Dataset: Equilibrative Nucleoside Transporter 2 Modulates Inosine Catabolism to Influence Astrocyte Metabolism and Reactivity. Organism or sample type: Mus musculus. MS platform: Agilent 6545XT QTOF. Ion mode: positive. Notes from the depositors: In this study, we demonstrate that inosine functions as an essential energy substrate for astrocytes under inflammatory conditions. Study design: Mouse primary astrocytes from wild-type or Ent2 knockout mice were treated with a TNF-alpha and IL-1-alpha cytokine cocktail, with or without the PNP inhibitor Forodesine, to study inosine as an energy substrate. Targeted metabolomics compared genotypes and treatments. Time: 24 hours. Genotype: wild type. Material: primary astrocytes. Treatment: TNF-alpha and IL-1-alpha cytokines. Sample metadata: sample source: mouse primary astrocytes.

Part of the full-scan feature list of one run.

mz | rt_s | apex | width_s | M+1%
654.330 | 49 | 1.2e4 | 2 | 24
695.357 | 49 | 8.9e3 | 2 | 24
637.303 | 49 | 1.7e3 | 3 | -
589.325 | 49 | 3.8e3 | 2 | 27
554.174 | 49 | 3.1e3 | 3 | 49
543.341 | 49 | 2.6e3 | 2 | -
491.358 | 50 | 2.7e4 | 2 | 19
399.249 | 50 | 2.0e4 | 2 | 13
371.100 | 50 | 6.2e3 | 2 | 24
463.129 | 50 | 6.1e3 | 2 | 31
223.063 | 50 | 4.0e3 | 3 | 15
297.082 | 50 | 3.6e3 | 3 | 29
437.192 | 50 | 2.9e3 | 2 | -
531.272 | 50 | 2.6e3 | 2 | 31
502.314 | 50 | 2.1e3 | 2 | -
548.299 | 50 | 1.7e3 | 3 | 29
207.031 | 50 | 1.5e3 | 3 | -
281.050 | 50 | 1.5e3 | 3 | 23
167.055 | 50 | 1.4e3 | 3 | -
393.287 | 50 | 6.3e5 | 2 | 20
376.260 | 50 | 3.1e5 | 2 | 15
434.312 | 50 | 4.6e4 | 2 | 16
473.264 | 50 | 2.1e4 | 2 | 19
398.241 | 50 | 1.5e4 | 2 | -
415.211 | 51 | 8.7e4 | 2 | 16
432.237 | 51 | 2.7e4 | 2 | 15
119.086 | 51 | 7.1e3 | 3 | 10
135.080 | 51 | 2.6e3 | 3 | -
281.137 | 51 | 2.1e3 | 3 | -
288.288 | 51 | 2.7e3 | 3 | 17
370.978 | 51 | 2.5e3 | 11 | -
368.982 | 51 | 2.4e3 | 11 | -
721.926 | 51 | 2.2e3 | 7 | -
137.013 | 51 | 1.8e3 | 16 | -
487.961 | 51 | 1.5e3 | 11 | -
723.923 | 52 | 1.7e3 | 8 | -
135.016 | 56 | 5.7e3 | 19 | -
614.383 | 56 | 3.1e3 | 2 | 53
636.397 | 56 | 2.8e3 | 2 | 59
592.371 | 56 | 2.5e3 | 2 | 64
489.313 | 56 | 2.4e3 | 2 | -
702.435 | 56 | 2.1e3 | 2 | 58
570.357 | 56 | 2.1e3 | 2 | 55
658.410 | 56 | 2.1e3 | 2 | 60
548.344 | 56 | 2.0e3 | 2 | 53
680.423 | 56 | 2.0e3 | 2 | 68
445.286 | 56 | 1.6e3 | 2 | 49
467.299 | 56 | 1.5e3 | 2 | 48
215.125 | 56 | 3.7e3 | 5 | -
273.166 | 56 | 1.8e3 | 2 | -
124.024 | 57 | 1.9e3 | 4 | -
98.975 | 58 | 6.3e3 | 5 | -
82.998 | 58 | 1.9e3 | 6 | -
157.083 | 59 | 8.1e3 | 4 | 6
224.128 | 59 | 5.6e3 | 13 | -
118.086 | 60 | 2.7e3 | 15 | -
215.223 | 62 | 1.6e3 | 8 | -
192.160 | 67 | 4.8e4 | 13 | -
181.026 | 67 | 3.5e3 | 12 | -
187.053 | 68 | 1.7e3 | 3 | -
239.148 | 68 | 1.6e3 | 4 | -
312.977 | 68 | 1.1e5 | 3 | 7
344.019 | 68 | 1.7e4 | 3 | 13
298.096 | 68 | 6.6e3 | 3 | 9
136.062 | 68 | 2.2e3 | 3 | -
227.223 | 69 | 1.6e3 | 15 | -
74.096 | 75 | 1.5e3 | 5 | -
157.083 | 75 | 3.0e4 | 4 | 4
387.100 | 75 | 1.7e3 | 5 | 23
148.111 | 75 | 1.5e3 | 4 | -
122.097 | 76 | 3.0e5 | 4 | 5
136.112 | 76 | 3.7e4 | 4 | 6
116.983 | 76 | 1.1e4 | 6 | 4
108.080 | 76 | 3.5e3 | 4 | -
114.967 | 76 | 3.0e3 | 5 | -
231.026 | 76 | 1.3e6 | 6 | 9
199.984 | 76 | 5.0e5 | 7 | 5
156.139 | 76 | 1.1e5 | 4 | 6
174.004 | 76 | 6.5e4 | 6 | 4
253.007 | 76 | 4.2e4 | 4 | 6
142.962 | 76 | 3.5e4 | 5 | 4
142.122 | 76 | 2.3e4 | 4 | 7
116.016 | 76 | 2.3e4 | 6 | 4
150.128 | 76 | 8.9e3 | 4 | 9
84.974 | 76 | 6.0e3 | 6 | -
121.088 | 76 | 3.2e3 | 4 | -
268.981 | 76 | 2.5e3 | 3 | -
192.160 | 77 | 8.4e4 | 5 | 6
116.107 | 77 | 2.2e4 | 5 | 6
174.148 | 77 | 1.0e4 | 6 | 8
58.065 | 77 | 8.4e3 | 5 | -
386.155 | 77 | 3.4e3 | 4 | 22
164.143 | 77 | 3.3e3 | 4 | 14
180.175 | 77 | 2.0e3 | 4 | -
97.065 | 77 | 2.0e3 | 12 | -
70.029 | 77 | 2.0e3 | 4 | -
124.086 | 77 | 1.8e3 | 5 | -
162.127 | 77 | 1.7e3 | 4 | -
77.038 | 77 | 1.5e3 | 5 | -
120.081 | 77 | 1.5e3 | 4 | -
101.070 | 77 | 1.8e3 | 4 | -
138.091 | 78 | 3.1e4 | 2 | -
247.020 | 78 | 3.2e3 | 2 | -
130.086 | 78 | 2.6e3 | 2 | -
196.169 | 78 | 2.6e3 | 2 | -
96.068 | 78 | 2.4e3 | 3 | -
119.086 | 78 | 2.0e3 | 3 | -
281.160 | 78 | 2.0e3 | 2 | -
312.978 | 78 | 1.6e6 | 2 | 13
344.020 | 78 | 6.6e5 | 2 | 12
123.055 | 78 | 4.9e4 | 2 | 4
239.149 | 78 | 2.9e4 | 2 | -
283.175 | 78 | 2.2e4 | 2 | -
229.010 | 78 | 2.1e4 | 2 | 7
187.053 | 78 | 2.1e4 | 2 | -
195.123 | 78 | 1.5e4 | 2 | -
388.254 | 78 | 1.5e4 | 2 | -
111.091 | 78 | 1.4e4 | 3 | 6
286.997 | 78 | 1.3e4 | 2 | 10
432.279 | 78 | 1.3e4 | 2 | -
367.132 | 78 | 1.1e4 | 2 | -
83.060 | 78 | 1.1e4 | 3 | 4
476.305 | 78 | 9.2e3 | 2 | -
89.059 | 78 | 8.8e3 | 2 | -
696.436 | 78 | 8.3e3 | 2 | -
202.179 | 78 | 8.0e3 | 2 | -
520.332 | 78 | 8.0e3 | 2 | -
227.175 | 78 | 8.0e3 | 1 | -
502.292 | 78 | 7.7e3 | 1 | -
564.357 | 78 | 7.2e3 | 2 | -
652.409 | 78 | 7.2e3 | 2 | -
97.076 | 78 | 7.1e3 | 2 | -
257.971 | 78 | 7.0e3 | 2 | -
608.383 | 78 | 6.4e3 | 2 | -
327.200 | 78 | 6.2e3 | 2 | -
784.487 | 78 | 6.1e3 | 2 | -
459.118 | 78 | 5.9e3 | 2 | -
300.201 | 78 | 5.9e3 | 2 | -
740.462 | 78 | 5.8e3 | 2 | -
133.086 | 78 | 5.3e3 | 2 | -
312.046 | 78 | 4.8e3 | 2 | -
347.034 | 78 | 4.5e3 | 2 | -
347.018 | 78 | 4.3e3 | 2 | -
400.342 | 78 | 4.3e3 | 1 | -
467.300 | 78 | 4.2e3 | 2 | 12
445.287 | 78 | 4.1e3 | 2 | 44
828.514 | 78 | 3.9e3 | 1 | -
489.313 | 78 | 3.9e3 | 3 | 44
213.032 | 78 | 3.8e3 | 2 | -
217.104 | 78 | 3.8e3 | 2 | -
228.116 | 78 | 3.7e3 | 2 | -
511.326 | 78 | 3.5e3 | 2 | -
423.274 | 78 | 3.4e3 | 2 | 37
147.988 | 78 | 3.2e3 | 2 | -
244.263 | 78 | 3.1e3 | 2 | -
300.277 | 78 | 3.1e3 | 2 | -
143.081 | 78 | 3.0e3 | 2 | -
348.030 | 78 | 2.9e3 | 2 | -
59.060 | 78 | 2.9e3 | 3 | -
393.150 | 78 | 2.8e3 | 2 | -
139.123 | 78 | 2.8e3 | 3 | -
261.130 | 78 | 2.6e3 | 1 | -
297.100 | 78 | 2.6e3 | 2 | -
533.339 | 78 | 2.5e3 | 3 | -
371.227 | 78 | 2.0e3 | 1 | -
134.082 | 78 | 1.9e3 | 2 | -
401.261 | 78 | 1.9e3 | 2 | -
177.112 | 78 | 1.8e3 | 2 | -
131.027 | 78 | 1.8e3 | 2 | -
255.954 | 78 | 1.6e3 | 2 | -
366.001 | 79 | 1.2e5 | 2 | 7
125.071 | 79 | 5.1e4 | 2 | -
402.071 | 79 | 2.0e4 | 2 | 13
157.097 | 79 | 1.5e4 | 2 | 8
381.974 | 79 | 1.1e4 | 2 | 9
126.069 | 79 | 3.7e3 | 2 | -
80.050 | 79 | 3.6e3 | 2 | -
81.045 | 79 | 3.3e3 | 3 | -
108.044 | 79 | 3.2e3 | 2 | -
82.065 | 79 | 3.1e3 | 3 | -
99.055 | 79 | 2.0e3 | 2 | -
151.096 | 79 | 1.6e3 | 3 | -
298.098 | 79 | 3.2e5 | 2 | 9
136.062 | 79 | 6.0e4 | 2 | 4
82.052 | 79 | 4.8e3 | 5 | -
110.071 | 79 | 3.0e3 | 6 | -
259.950 | 79 | 2.8e3 | 2 | -
119.035 | 79 | 2.1e3 | 2 | -
163.043 | 79 | 1.5e3 | 2 | -
111.055 | 80 | 2.3e4 | 5 | 4
636.397 | 80 | 1.4e4 | 3 | 54
614.384 | 80 | 1.4e4 | 3 | 54
592.371 | 80 | 1.3e4 | 2 | 52
658.410 | 80 | 1.2e4 | 3 | 69
680.423 | 80 | 1.1e4 | 2 | 62
570.358 | 80 | 1.1e4 | 2 | 51
702.436 | 80 | 9.3e3 | 2 | 69
548.344 | 80 | 9.1e3 | 2 | 45
724.449 | 80 | 6.8e3 | 2 | 70
526.331 | 80 | 5.8e3 | 3 | 46
